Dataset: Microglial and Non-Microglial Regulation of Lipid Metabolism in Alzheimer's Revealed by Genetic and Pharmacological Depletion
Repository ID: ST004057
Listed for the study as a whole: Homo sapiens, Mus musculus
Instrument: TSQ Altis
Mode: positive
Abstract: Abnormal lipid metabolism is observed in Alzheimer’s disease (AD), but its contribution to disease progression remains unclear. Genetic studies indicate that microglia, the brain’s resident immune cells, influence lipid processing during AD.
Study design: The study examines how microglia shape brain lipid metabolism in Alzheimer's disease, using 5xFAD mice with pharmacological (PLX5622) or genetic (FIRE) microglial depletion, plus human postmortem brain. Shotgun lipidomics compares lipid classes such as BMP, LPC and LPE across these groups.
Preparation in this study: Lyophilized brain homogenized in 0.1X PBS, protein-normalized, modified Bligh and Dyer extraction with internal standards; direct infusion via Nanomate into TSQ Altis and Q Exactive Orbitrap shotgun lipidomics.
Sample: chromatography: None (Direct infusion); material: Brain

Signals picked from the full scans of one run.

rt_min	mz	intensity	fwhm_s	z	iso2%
5.90	987.5	2.7e5	38	-	-
5.90	955.5	2.7e5	45	-	-
5.90	635.0	2.4e5	49	-	-
5.90	963.4	2.2e5	23	-	-
5.90	665.5	1.9e5	10	-	-
5.91	829.7	3.1e5	14	-	-
5.91	915.6	3.1e5	18	-	-
5.91	896.0	2.8e5	7	-	-
5.91	616.3	2.7e5	29	-	-
5.91	964.6	2.5e5	47	-	-
5.91	870.9	2.2e5	12	-	-
5.93	910.0	2.6e5	6	-	-
5.93	886.0	2.6e5	18	1	-
5.93	925.7	2.5e5	20	-	-
5.93	913.0	2.4e5	7	-	-
5.93	968.5	2.3e5	336	-	-
5.93	969.7	2.3e5	10	-	-
5.93	887.7	2.3e5	24	-	-
5.93	846.8	2.0e5	6	-	-
5.93	917.9	2.0e5	13	-	-
5.94	666.1	3.2e5	11	-	-
5.94	908.4	3.1e5	15	-	-
5.94	705.6	2.9e5	27	-	-
5.94	963.7	2.5e5	21	-	-
5.94	923.2	2.4e5	17	-	-
5.94	979.4	2.3e5	39	-	-
5.94	901.0	1.4e5	5	-	-
5.95	745.7	2.7e5	18	-	-
5.95	748.0	2.4e5	4	-	-
5.95	621.8	2.3e5	8	-	-
5.95	876.9	2.0e5	6	-	-
5.95	707.8	1.1e5	6	-	-
5.97	961.5	2.9e5	14	-	-
5.97	746.2	2.8e5	6	-	-
5.97	951.1	2.7e5	6	-	-
5.97	990.3	2.3e5	17	-	-
5.97	620.9	2.3e5	5	-	-
5.97	993.0	2.3e5	6	-	-
5.97	983.7	1.9e5	10	-	-
5.98	940.0	2.7e5	10	1	-
5.98	612.6	2.4e5	30	-	-
5.98	972.3	2.3e5	38	-	-
5.98	627.4	2.2e5	22	-	-
5.99	876.5	3.0e5	25	-	-
5.99	637.6	3.0e5	6	-	-
5.99	675.5	2.9e5	6	-	-
5.99	826.0	2.8e5	6	-	-
5.99	728.6	2.7e5	14	-	-
5.99	935.6	2.4e5	9	-	-
5.99	971.2	1.6e5	6	-	-
6.01	603.1	3.0e5	10	-	-
6.01	984.9	2.7e5	11	-	-
6.01	646.2	2.4e5	14	-	-
6.01	625.6	2.1e5	7	-	-
6.02	868.4	3.2e5	15	-	-
6.02	690.1	2.5e5	16	-	-
6.02	671.8	2.3e5	10	-	-
6.02	941.9	2.2e5	7	-	-
6.03	621.2	3.0e5	46	-	-
6.03	907.1	2.5e5	30	-	-
6.05	629.9	2.4e5	9	-	-
6.05	716.7	1.7e5	12	-	-
6.05	968.1	1.6e5	8	-	-
6.06	989.8	2.3e5	24	-	-
6.06	935.2	2.1e5	10	-	-
6.06	921.7	2.1e5	13	-	-
6.06	986.1	1.9e5	8	-	-
6.07	638.6	2.7e5	6	-	-
6.07	709.7	2.5e5	7	-	-
6.07	614.3	2.4e5	10	-	-
6.07	668.6	2.3e5	6	-	-
6.07	611.7	2.2e5	29	-	-
6.09	932.1	3.1e5	7	-	-
6.09	957.5	3.0e5	29	-	-
6.09	601.0	2.8e5	14	-	-
6.09	610.4	2.7e5	11	-	-
6.09	877.8	2.3e5	13	-	-
6.10	914.9	2.8e5	10	-	-
6.10	885.4	2.7e5	33	-	-
6.10	879.6	2.5e5	14	-	-
6.10	676.4	2.5e5	41	-	-
6.10	955.9	2.1e5	22	-	-
6.11	639.3	3.1e5	16	-	-
6.11	961.9	2.5e5	15	-	-
6.11	672.9	1.7e5	7	-	-
6.13	938.6	3.0e5	22	-	-
6.13	616.8	2.7e5	18	-	-
6.13	717.3	2.7e5	28	-	-
6.13	932.7	2.6e5	10	-	-
6.13	913.2	2.3e5	10	-	-
6.13	864.1	2.3e5	14	-	-
6.13	660.0	2.2e5	11	-	-
6.13	981.9	2.1e5	7	-	-
6.13	968.8	2.1e5	14	-	-
6.13	627.7	1.9e5	10	-	-
6.14	610.1	2.8e5	33	-	-
6.14	716.4	2.6e5	21	-	-
6.14	894.1	2.1e5	6	-	-
6.14	969.9	2.1e5	14	1	-
6.15	650.0	2.8e5	14	-	-
